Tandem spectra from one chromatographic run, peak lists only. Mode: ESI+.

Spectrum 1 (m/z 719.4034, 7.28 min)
mz_array = { 719.396,493.262,492.270,491.261,470.207,469.285,469.205,308.224,307.232,285.104,267.093,251.124,243.081,193.122,145.050,109.104 };
intensity_array = { 100.00,1.06,5.60,24.94,2.75,1.49,10.39,1.17,3.49,2.81,1.04,4.14,1.22,1.39,1.19,1.09 };

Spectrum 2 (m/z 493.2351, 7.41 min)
mz_array = { 493.232,258.113,212.990,184.074,156.967,104.110 };
intensity_array = { 13.89,4.53,5.81,100.00,13.35,15.22 };

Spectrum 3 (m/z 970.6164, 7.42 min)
mz_array = { 544.334,524.363,523.360,522.355,504.339,184.076,104.108 };
intensity_array = { 5.84,6.05,21.94,100.00,4.41,43.95,22.33 };

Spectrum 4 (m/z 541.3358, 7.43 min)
mz_array = { 504.348,504.274,486.278,485.264,475.214,340.287,340.219,339.289,258.042,240.097,184.076,146.984,104.108,95.087 };
intensity_array = { 11.21,4.53,6.39,100.00,5.49,4.36,4.82,29.79,5.36,4.13,11.35,22.46,35.60,4.06 };

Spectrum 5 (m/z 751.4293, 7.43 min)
mz_array = { 751.420,749.426,721.290,719.331,635.950,522.358,504.344,496.295,493.239,492.269,491.258,485.259,438.203,399.679,399.136,365.143,319.117,307.250,285.174,284.153,283.152,225.128,184.070,129.048,107.051,105.107,97.026,91.052 };
intensity_array = { 100.00,5.11,3.34,3.23,3.38,4.15,4.26,3.15,3.65,8.60,16.02,3.88,3.23,3.23,3.30,3.92,4.03,4.88,4.03,3.53,7.49,3.30,4.03,3.49,3.11,3.53,3.11,3.88 };

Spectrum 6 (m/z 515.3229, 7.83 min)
mz_array = { 515.318,467.140,437.830,391.194,367.192,365.796,335.162,334.173,295.225,287.145,285.186,283.103,272.986,262.231,255.959,229.198,216.953,205.061,203.056,197.132,192.916,188.929,184.071,172.115,166.094,159.122,119.087,107.086 };
intensity_array = { 100.00,3.95,4.03,4.50,3.72,3.95,7.90,5.79,3.76,4.26,5.20,3.87,4.42,3.95,3.91,4.50,3.80,3.72,10.41,3.80,3.68,4.26,7.59,3.68,3.68,4.77,8.06,3.72 };

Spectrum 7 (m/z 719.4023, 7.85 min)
mz_array = { 719.399,717.378,572.048,557.378,539.377,520.293,519.292,507.247,492.263,491.259,469.204,467.190,442.188,441.172,346.952,335.263,333.242,281.173,259.208,249.111,207.134,185.043,175.150,147.115,145.098,119.088 };
intensity_array = { 100.00,54.00,2.19,2.89,3.21,5.82,9.57,2.71,2.27,17.92,4.75,2.61,2.63,11.74,2.79,3.03,3.29,5.44,4.05,9.15,3.41,2.95,2.57,2.45,2.43,3.71 };

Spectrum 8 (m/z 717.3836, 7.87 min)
mz_array = { 717.385,619.237,582.256,519.315,501.232,492.278,491.260,475.197,469.197,468.197,467.187,461.063,441.184,434.146,339.181,336.059,307.223,284.732,250.113,249.115,233.196,211.101,203.984,203.115,175.143,172.115,161.131,109.102 };
intensity_array = { 100.00,3.81,3.62,4.69,3.51,5.99,25.90,3.85,5.30,3.74,10.87,5.11,4.61,3.59,3.66,3.59,4.16,4.31,4.50,5.49,3.66,3.47,4.77,3.55,4.73,3.78,5.04,5.07 };

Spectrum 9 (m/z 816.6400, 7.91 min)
mz_array = { 816.629,800.640,798.634,776.655,729.939,553.534,489.358,455.204,401.293,335.261,312.942,263.189,255.212,239.238,239.165,235.131,209.129,189.115,173.070,171.086,162.139,161.134,159.115,157.099,127.042,124.112,123.115,114.091 };
intensity_array = { 100.00,2.57,5.46,2.57,3.24,3.38,2.67,3.27,7.81,3.67,3.13,2.57,21.31,12.40,2.73,4.48,2.59,3.70,2.94,3.19,3.56,2.89,4.67,3.30,7.67,4.21,3.08,5.24 };

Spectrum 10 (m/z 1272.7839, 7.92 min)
mz_array = { 1272.782,1153.866,993.442,817.665,816.619,417.360,416.353,402.292,401.286,399.341,398.347,383.273,341.802,341.253,313.219,273.219,255.220,255.197,239.239,230.114,206.229,205.095,204.096,184.073,163.101,145.052,127.110,127.039 };
intensity_array = { 100.00,4.05,3.20,7.21,7.54,14.58,21.83,6.22,15.16,5.11,8.03,5.45,3.61,3.42,3.35,8.32,3.98,4.27,7.10,3.53,3.16,3.35,3.24,3.94,3.53,3.83,3.75,4.60 };

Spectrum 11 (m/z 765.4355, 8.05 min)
mz_array = { 765.445,763.424,732.313,695.942,515.238,505.363,492.265,491.266,487.938,433.199,423.034,395.197,382.093,337.292,315.166,314.928,297.168,291.195,281.236,279.152,267.028,247.078,226.121,221.095,218.791,165.098,157.983,147.117 };
intensity_array = { 100.00,6.21,7.16,8.17,17.63,6.01,6.62,20.25,6.48,6.88,6.01,6.55,6.01,7.16,6.35,6.14,10.67,6.41,6.41,7.16,6.01,6.62,7.09,7.83,6.28,7.23,7.56,6.48 };

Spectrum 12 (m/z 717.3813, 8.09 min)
mz_array = { 717.381,685.292,657.297,643.242,622.028,607.204,590.089,581.257,493.256,492.258,491.264,467.194,426.207,421.460,410.159,387.889,371.004,369.114,323.183,313.270,309.212,307.225,301.089,184.074,133.932,127.037,115.038,97.030 };
intensity_array = { 100.00,8.53,7.63,5.33,9.23,4.85,4.80,4.96,6.40,5.92,24.43,16.43,4.96,5.44,5.55,6.13,5.28,5.07,6.08,5.39,4.85,6.19,5.12,6.51,5.33,5.71,5.65,8.91 };

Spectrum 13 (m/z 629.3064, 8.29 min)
mz_array = { 629.299,622.033,567.262,539.194,532.202,443.249,385.085,351.012,341.309,340.220,296.167,270.987,243.165,242.962,227.141,225.069,219.018,216.178,209.127,207.102,199.099,199.052,198.063,183.118,181.119,177.135,157.993,109.103 };
intensity_array = { 100.00,5.18,6.79,6.67,6.34,6.47,6.60,7.70,5.24,6.15,6.53,11.00,6.92,5.63,5.18,6.79,5.37,5.89,5.04,6.21,5.82,5.37,7.05,8.86,5.37,5.50,5.63,6.73 };

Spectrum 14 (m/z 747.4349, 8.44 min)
mz_array = { 747.427,622.027,582.427,565.229,520.298,519.294,519.249,518.953,469.203,439.714,381.000,377.854,358.238,335.265,331.186,297.151,284.949,265.268,265.127,261.228,244.053,227.168,185.112,184.075,156.961,128.125,127.028,119.085 };
intensity_array = { 100.00,4.37,3.00,3.35,3.74,19.84,9.72,3.77,10.47,3.77,3.42,3.45,2.96,4.30,3.00,3.17,3.07,2.96,3.07,4.09,2.96,2.96,3.88,4.97,3.67,3.17,3.07,5.36 };

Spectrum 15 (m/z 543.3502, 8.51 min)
mz_array = { 507.364,506.359,506.293,488.286,487.279,487.208,477.228,443.252,341.305,296.949,240.101,216.977,198.968,184.074,163.017,146.982,104.107 };
intensity_array = { 6.93,9.70,4.23,8.89,100.00,4.14,11.55,4.18,30.59,4.02,5.65,5.68,6.07,10.88,4.74,26.05,54.49 };

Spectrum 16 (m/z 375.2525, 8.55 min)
mz_array = { 375.248,342.908,320.898,319.234,308.320,300.872,290.946,290.892,284.264,282.904,279.029,265.061,249.110,247.055,243.149,240.101,238.930,237.026,235.152,184.073,174.984,173.988,171.115,156.080,137.058,109.064,101.003 };
intensity_array = { 100.00,4.06,4.66,3.60,3.79,3.69,4.94,4.16,3.65,3.56,3.74,4.90,10.34,5.12,4.90,4.43,4.48,3.83,4.11,6.74,4.11,4.20,5.08,4.20,3.65,4.29,4.20 };

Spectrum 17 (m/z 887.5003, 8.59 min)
mz_array = { 887.494,883.154,779.385,632.258,631.270,627.565,623.030,598.888,578.274,560.476,524.372,518.262,508.401,374.042,369.677,355.399,327.019,291.997,275.190,271.987,271.175,267.128,244.079,243.205,184.074,123.049,104.104,85.032 };
intensity_array = { 100.00,5.67,5.86,5.61,8.29,5.98,5.49,5.67,5.18,5.11,6.23,5.30,6.55,5.55,5.18,5.11,5.42,5.18,5.11,6.17,5.24,5.11,5.86,5.61,12.84,5.24,12.22,7.29 };

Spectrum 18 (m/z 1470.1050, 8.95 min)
mz_array = { 938.410,814.323,756.510,659.286,644.429,625.298,530.331,512.221,456.195,455.182,428.203,427.195,425.187,365.150,341.147,331.152,311.147,295.141,284.197,281.127,280.129,267.148,263.103,254.117,202.079,136.075,133.060,120.079 };
intensity_array = { 16.63,11.99,11.64,14.23,10.59,12.55,10.80,18.02,11.85,15.00,10.73,33.18,18.58,20.97,21.03,11.92,12.20,23.77,12.55,16.89,100.00,20.62,18.02,31.76,11.92,13.82,27.42,12.34 };

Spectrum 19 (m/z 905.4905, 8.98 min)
mz_array = { 905.481,847.527,721.380,683.350,681.344,654.275,632.305,627.268,597.111,585.166,519.291,493.154,476.361,393.980,372.080,361.132,354.796,317.163,309.169,293.063,283.017,282.185,201.069,190.169,149.894,149.136,116.145,97.105 };
intensity_array = { 100.00,9.52,7.11,6.49,14.84,6.00,6.68,10.02,6.06,6.06,7.05,5.81,7.36,7.48,6.00,6.62,6.25,5.94,5.81,9.16,6.30,7.67,8.53,6.87,5.75,6.30,5.94,6.06 };

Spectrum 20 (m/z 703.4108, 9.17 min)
mz_array = { 703.401,696.011,653.254,608.273,545.393,492.276,491.263,453.199,444.136,407.178,359.180,356.229,335.266,313.280,297.175,283.148,269.166,255.163,237.035,235.132,233.120,184.076,158.994,147.118,133.113,123.081,111.108,91.057 };
intensity_array = { 100.00,4.81,5.14,6.34,4.86,6.17,22.57,15.19,4.97,5.63,4.97,4.70,8.20,4.97,4.70,4.64,6.17,5.68,4.64,5.03,4.75,30.66,5.52,5.30,4.70,5.19,5.08,5.74 };

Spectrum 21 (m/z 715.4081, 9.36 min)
mz_array = { 715.400,683.292,553.343,535.340,493.265,492.263,491.260,469.277,466.208,465.208,307.224,306.267,302.089,299.108,247.172,247.131,233.196,203.054,189.172,185.047,184.069,148.122,145.101,135.114,133.094,129.058,121.097 };
intensity_array = { 100.00,1.92,1.44,1.19,1.64,7.17,26.05,1.30,3.11,9.73,3.56,1.08,1.16,1.93,1.12,3.33,2.01,1.44,1.08,1.11,1.12,1.11,1.36,1.43,1.66,1.30,1.19 };

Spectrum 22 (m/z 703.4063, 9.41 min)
mz_array = { 703.403,687.429,623.020,622.040,602.022,581.006,544.376,543.364,525.362,520.299,520.237,519.289,503.358,427.187,426.183,425.178,335.256,281.879,239.212,227.139,212.806,187.149,185.075,184.074,181.121,159.076,125.090,85.032 };
intensity_array = { 100.00,5.23,5.57,4.41,5.18,4.11,4.50,7.41,5.36,6.21,4.20,14.05,4.63,4.37,7.45,31.23,8.23,5.14,4.54,8.57,4.37,5.01,4.28,8.65,5.40,5.74,4.75,4.16 };

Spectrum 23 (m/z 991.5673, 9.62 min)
mz_array = { 991.554,905.143,757.791,714.337,713.349,713.284,700.285,693.596,682.353,681.348,643.950,617.618,598.250,558.132,553.224,538.898,514.981,503.671,397.179,375.142,338.955,319.190,295.999,287.018,222.955,213.233,189.064,164.107 };
intensity_array = { 100.00,3.44,3.69,4.11,6.59,3.44,3.40,3.49,4.35,12.19,3.40,3.90,3.40,3.86,3.52,3.65,3.94,3.40,4.56,4.64,4.27,3.98,3.78,3.44,4.19,3.78,3.44,3.44 };

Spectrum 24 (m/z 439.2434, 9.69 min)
mz_array = { 437.203,410.091,397.402,381.222,376.215,360.192,355.223,339.194,338.209,337.205,320.201,319.197,319.097,310.133,268.094,256.243,241.163,229.038,207.065,201.009,183.038,177.019,171.013,163.075,162.933,159.119,131.088,98.980 };
intensity_array = { 5.73,6.12,6.32,6.59,6.12,6.19,11.06,5.99,28.44,100.00,11.25,55.18,5.66,5.99,8.49,5.99,5.79,5.73,5.79,6.26,9.81,7.57,8.62,6.06,6.06,5.60,7.11,9.61 };

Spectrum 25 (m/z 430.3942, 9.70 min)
mz_array = { 430.395,405.146,371.344,370.975,360.216,355.223,353.194,338.209,337.207,324.785,320.195,319.793,319.191,316.962,315.044,313.303,312.301,311.295,286.348,281.049,271.776,267.108,260.957,156.993,140.000,131.001,85.029,69.073 };
intensity_array = { 7.76,4.80,5.19,5.76,6.43,6.31,5.42,25.07,100.00,5.14,7.21,5.70,35.99,4.75,5.14,5.19,19.78,88.62,4.86,6.37,4.75,4.97,5.14,5.19,4.64,5.36,5.53,4.80 };

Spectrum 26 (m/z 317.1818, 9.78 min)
mz_array = { 317.178,297.140,267.117,257.105,246.131,245.106,239.090,235.171,227.096,223.099,221.074,213.038,211.870,209.090,205.022,203.058,189.044,188.995,183.073,165.011,163.148,163.041,163.009,161.013,157.015,146.997,145.019,110.975 };
intensity_array = { 100.00,7.94,4.05,5.99,4.09,9.92,5.43,4.74,5.55,4.13,5.26,4.01,4.37,4.09,4.01,5.51,4.62,4.42,4.98,9.48,4.46,4.58,4.37,5.95,3.97,6.40,4.78,9.80 };

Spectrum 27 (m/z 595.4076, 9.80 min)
mz_array = { 358.206,336.192,335.189,318.182,317.179 };
intensity_array = { 4.30,13.72,62.84,23.13,100.00 };

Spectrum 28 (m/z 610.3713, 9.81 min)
mz_array = { 608.258,607.250,580.261,579.266,549.235,548.246,547.236,520.250,519.233,474.213,335.151,334.155,333.151,332.146,331.134,330.129,303.103,295.096,289.086,282.110,279.094,275.067,263.077,256.081,255.069,243.074,225.046,165.967 };
intensity_array = { 40.09,36.35,11.33,11.08,4.90,9.63,12.24,9.92,10.55,5.19,7.87,21.74,100.00,33.84,11.36,8.68,5.10,4.85,4.75,5.59,6.49,4.87,4.48,5.22,6.44,5.43,7.11,6.46 };

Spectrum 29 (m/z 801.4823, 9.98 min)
mz_array = { 799.438,689.406,639.424,604.335,583.425,566.790,553.293,552.278,551.276,519.302,501.806,493.254,492.263,491.261,453.207,349.165,335.265,334.194,333.204,308.223,307.217,243.083,184.073,183.066,175.047,164.920,159.113,97.031 };
intensity_array = { 7.94,11.20,9.83,6.77,6.71,7.55,6.51,14.13,26.96,7.88,6.51,6.77,25.84,100.00,6.84,7.35,8.40,8.13,18.82,12.05,6.51,10.16,11.39,6.90,6.45,6.51,8.13,7.68 };

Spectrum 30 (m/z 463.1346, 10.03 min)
mz_array = { 355.068,301.061,300.062,299.062,285.010,283.032,282.057,281.050,227.037,226.045,225.043,224.065,223.065,207.033,167.055 };
intensity_array = { 6.97,11.90,21.18,85.16,8.01,5.48,4.39,10.78,9.25,17.11,100.00,9.11,43.99,9.74,8.72 };

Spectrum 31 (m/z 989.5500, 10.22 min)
mz_array = { 989.540,964.687,861.542,780.376,739.485,704.768,682.346,608.049,526.090,501.186,380.212,339.284,335.264,301.141,270.143,261.226,232.877,209.119,189.154,188.890,142.081,136.967,77.054 };
intensity_array = { 100.00,4.09,4.51,5.15,5.04,4.62,4.67,5.47,4.24,4.46,4.24,4.67,4.67,4.57,5.04,4.19,4.14,4.41,5.47,4.41,4.46,4.35,4.41 };

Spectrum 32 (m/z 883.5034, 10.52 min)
mz_array = { 883.500,723.262,659.361,655.274,628.279,627.262,575.385,549.251,533.334,521.419,465.228,447.197,395.212,341.305,334.144,314.283,313.284,305.987,300.912,291.042,283.029,281.177,246.894,240.103,221.037,207.143,185.072,184.078 };
intensity_array = { 100.00,2.14,3.71,2.22,3.88,9.78,2.17,2.51,2.10,2.14,3.78,2.22,2.24,2.17,2.14,3.27,2.17,2.87,2.31,2.02,2.24,2.19,2.10,2.14,2.26,2.99,2.31,2.22 };

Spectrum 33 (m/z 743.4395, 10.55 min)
mz_array = { 743.434,663.236,629.828,581.379,521.309,520.296,519.296,497.321,467.213,466.225,465.213,399.230,336.258,335.266,335.204,299.067,285.182,247.130,211.119,203.177,201.120,185.044,184.074,177.058,171.116,163.157,133.101,107.097 };
intensity_array = { 100.00,1.37,1.43,1.65,1.82,7.16,22.46,1.57,1.76,2.42,9.74,1.45,1.89,1.45,1.55,1.48,1.68,2.13,1.40,1.43,1.44,2.46,4.39,1.57,1.62,1.78,2.03,1.38 };

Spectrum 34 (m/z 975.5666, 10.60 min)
mz_array = { 975.560,829.253,813.511,799.446,697.327,682.345,681.345,615.343,558.643,487.231,460.048,409.239,365.184,365.102,353.265,337.157,274.896,253.174,247.136,217.121,208.876,192.229,179.131,175.154,169.118,135.123,135.022,86.099 };
intensity_array = { 100.00,4.59,5.50,4.53,6.46,5.02,18.36,4.21,4.43,4.91,4.27,6.14,4.70,4.32,7.68,4.80,4.27,5.44,4.27,5.65,4.48,4.38,4.64,4.16,4.75,4.38,5.23,4.48 };

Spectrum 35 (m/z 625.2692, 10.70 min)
mz_array = { 623.033,622.029,558.018,541.008,540.006,477.991,475.995 };
intensity_array = { 32.45,100.00,5.60,4.71,16.22,7.78,4.17 };

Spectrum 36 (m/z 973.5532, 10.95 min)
mz_array = { 973.544,971.577,971.492,970.584,969.574,841.469,737.008,713.339,695.844,682.394,681.346,660.303,637.051,566.917,550.099,445.880,425.884,371.028,353.263,348.734,347.046,334.333,324.994,313.327,254.175,233.046,191.892,184.885 };
intensity_array = { 100.00,10.17,4.15,10.00,8.69,3.80,4.36,5.85,5.33,3.71,16.67,3.80,3.71,4.06,3.62,4.36,3.62,3.62,4.67,3.97,3.54,3.97,4.02,4.19,3.84,3.71,3.62,5.11 };

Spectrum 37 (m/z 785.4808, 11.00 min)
mz_array = { 785.477,609.444,491.279,491.253,335.264,275.199,219.174,185.081,184.074,125.001 };
intensity_array = { 79.88,4.76,6.85,6.88,12.66,4.26,6.50,13.32,100.00,4.17 };

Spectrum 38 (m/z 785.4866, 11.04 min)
mz_array = { 785.480,609.452,536.295,535.286,519.292,507.257,492.269,491.262,367.251,349.238,335.259,307.230,275.206,261.220,203.049,185.077,184.074,145.051,135.116 };
intensity_array = { 100.00,1.40,1.96,10.86,2.65,2.03,5.80,22.07,1.45,1.87,4.21,1.88,2.00,1.70,1.46,2.84,34.99,1.65,1.68 };

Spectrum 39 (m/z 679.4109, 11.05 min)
mz_array = { 679.409,572.482,517.368,510.527,509.527,508.506,497.305,483.275,425.170,401.179,399.206,340.939,336.263,335.222,313.270,303.230,261.220,239.129,213.041,185.077,184.073,183.110,172.997,165.100,137.092,119.086,107.052,86.078 };
intensity_array = { 6.95,5.11,6.08,6.19,6.46,20.62,6.78,5.22,6.73,5.27,5.33,5.55,5.87,6.14,5.60,5.60,6.57,6.95,5.11,10.33,100.00,6.84,6.24,10.71,6.62,5.60,6.78,6.51 };

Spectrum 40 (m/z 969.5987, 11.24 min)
mz_array = { 965.546,913.536,913.409,904.185,830.513,829.496,829.442,799.423,734.175,713.326,671.379,610.408,579.836,493.379,437.071,337.272,336.248,317.124,312.108,291.191,276.883,275.782,275.198,273.168,258.133,229.114,155.071,129.052 };
intensity_array = { 69.30,57.97,44.32,44.87,100.00,53.39,78.97,52.84,46.61,50.55,44.32,53.39,44.32,55.68,52.29,53.99,46.61,57.38,44.32,48.86,48.86,60.22,65.35,53.99,44.87,46.61,45.46,49.45 };

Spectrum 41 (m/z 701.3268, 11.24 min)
mz_array = { 701.317,671.249,670.299,669.289,669.226,657.287,653.351,611.286,587.461,568.558,445.182,384.792,376.782,351.271,327.889,321.011,269.099,266.027,260.911,232.913,199.050,185.071,184.893,184.073,179.950,173.017,149.024,98.990 };
intensity_array = { 71.00,7.14,9.78,11.26,7.79,7.40,5.86,6.63,11.26,5.79,5.92,6.11,6.56,5.79,7.14,5.98,6.24,6.88,6.37,6.69,6.05,5.79,5.86,100.00,6.05,6.43,8.81,6.56 };

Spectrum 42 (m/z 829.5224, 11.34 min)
mz_array = { 827.568,827.492,826.474,731.424,573.493,566.555,552.289,551.289,521.310,520.306,519.294,519.177,508.403,507.405,413.212,400.750,337.134,335.253,314.276,313.276,275.198,239.237,195.144,184.076,145.099,127.041,109.103,105.074 };
intensity_array = { 23.64,27.31,30.84,17.54,63.24,30.57,30.14,100.00,20.66,34.67,56.19,15.42,18.96,73.72,37.50,17.40,16.27,16.13,16.13,63.82,16.84,22.50,20.24,19.25,15.56,19.39,18.25,17.97 };

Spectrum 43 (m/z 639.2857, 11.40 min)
mz_array = { 637.309,583.239,582.245,581.242,579.259,553.286,552.273,547.237,526.181,525.179,479.245,469.116,394.093,393.086,337.026,239.048,147.118 };
intensity_array = { 15.83,4.56,31.01,100.00,4.52,7.28,23.28,5.44,7.12,47.29,4.11,12.52,8.26,42.09,41.58,13.26,12.04 };

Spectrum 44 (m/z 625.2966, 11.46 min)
mz_array = { 623.285,623.033,622.029,591.258,558.019,541.008,540.007,477.990,475.995 };
intensity_array = { 6.39,32.18,100.00,4.25,5.74,5.04,19.01,7.68,4.08 };

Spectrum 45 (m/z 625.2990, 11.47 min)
mz_array = { 623.287,623.035,622.031,558.018,541.010,540.008,477.991,475.994,393.971 };
intensity_array = { 6.35,32.57,100.00,5.41,4.73,16.02,6.34,4.46,5.69 };

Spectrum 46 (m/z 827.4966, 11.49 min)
mz_array = { 827.497,825.470,825.410,592.328,586.922,574.484,568.527,567.557,566.533,549.260,520.299,519.295,466.000,441.829,401.060,381.770,366.452,331.187,293.069,283.938,257.258,257.201,232.077,198.091,184.075,173.131,170.995,127.043 };
intensity_array = { 100.00,5.48,5.86,5.67,5.36,5.48,6.56,9.77,5.99,6.05,7.24,29.81,5.73,5.92,5.36,5.67,5.73,10.27,5.99,5.73,5.92,6.17,6.49,5.36,8.82,6.43,5.99,5.29 };

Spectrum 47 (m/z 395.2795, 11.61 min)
mz_array = { 313.169,213.041,203.021,199.029,199.000,191.001,189.007,187.007,185.013,181.050,177.006,176.990,174.991,173.011,172.994,170.997,169.030,167.037,157.016,156.979,153.022,148.966,145.016,143.002,130.999,126.971,118.977,116.981 };
intensity_array = { 14.06,14.93,18.59,21.03,15.42,33.25,75.78,20.53,36.01,17.27,42.70,35.28,100.00,33.52,19.54,13.66,13.61,23.39,27.69,15.83,20.35,14.16,23.43,27.86,28.86,14.51,13.02,24.43 };

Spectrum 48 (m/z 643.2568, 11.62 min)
mz_array = { 643.251,641.521,641.400,641.303,641.270,640.504,614.253,598.417,538.230,537.240,523.318,478.326,455.165,360.263,360.012,337.134,336.272,335.247,325.153,323.229,307.149,307.094,306.913,291.199,184.074,149.132,133.100,125.020 };
intensity_array = { 100.00,3.65,8.24,3.01,2.83,3.31,3.19,4.41,3.44,4.14,2.95,2.89,2.86,3.28,3.38,2.92,2.86,3.10,3.13,2.83,5.41,2.86,3.10,3.99,5.26,3.47,2.86,3.22 };

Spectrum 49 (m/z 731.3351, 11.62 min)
mz_array = { 731.328,729.441,701.326,700.308,699.294,672.312,667.280,657.291,656.276,641.268,639.283,612.286,597.272,506.388,474.112,453.247,438.242,431.131,413.131,383.171,364.210,338.278,278.195,272.112,260.029,186.117,184.074,134.980 };
intensity_array = { 43.58,11.58,8.28,15.01,34.59,9.05,15.58,9.75,12.00,7.65,12.21,9.27,19.23,8.14,8.14,8.21,8.28,8.14,7.65,7.58,8.77,7.65,7.86,8.00,7.65,7.72,100.00,8.42 };

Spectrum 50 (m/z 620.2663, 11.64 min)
mz_array = { 594.279,593.277,562.252,561.250,558.018,541.013,540.005,534.257,533.254,478.986,477.990,475.996,475.209,457.982,455.987,415.974,413.978,393.971,353.955,351.962,331.954,329.957,290.929,289.943,269.937 };
intensity_array = { 4.88,14.55,12.21,35.28,36.40,9.67,100.00,4.40,10.29,4.27,42.33,21.46,4.04,7.45,19.29,15.49,13.68,25.22,4.28,7.97,11.47,4.07,4.08,6.25,4.83 };

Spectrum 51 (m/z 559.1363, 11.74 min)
mz_array = { 559.132,482.946,408.671,375.083,374.077,372.719,360.028,358.069,357.065,356.074,355.068,345.793,309.842,305.998,305.258,304.686,301.066,300.056,299.069,298.056,286.835,285.028,227.039,227.003,226.045,225.053,223.061,135.111 };
intensity_array = { 100.00,2.56,2.40,3.25,2.56,2.32,2.43,2.30,2.37,2.87,7.33,2.53,2.37,3.20,2.45,2.50,4.08,3.38,4.44,2.25,2.63,2.58,5.22,2.30,2.30,4.44,2.37,3.56 };

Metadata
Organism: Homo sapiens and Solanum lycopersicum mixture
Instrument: maXis
Study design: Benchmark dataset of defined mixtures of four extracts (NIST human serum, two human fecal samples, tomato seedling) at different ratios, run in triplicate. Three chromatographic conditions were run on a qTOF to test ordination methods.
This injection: serum percent: 50; material: mixture of human serum (NIST SRM 1950), human fecal extracts and tomato seedling extract; extract: 70/30 methanol/water, SPE Oasis HLB
Data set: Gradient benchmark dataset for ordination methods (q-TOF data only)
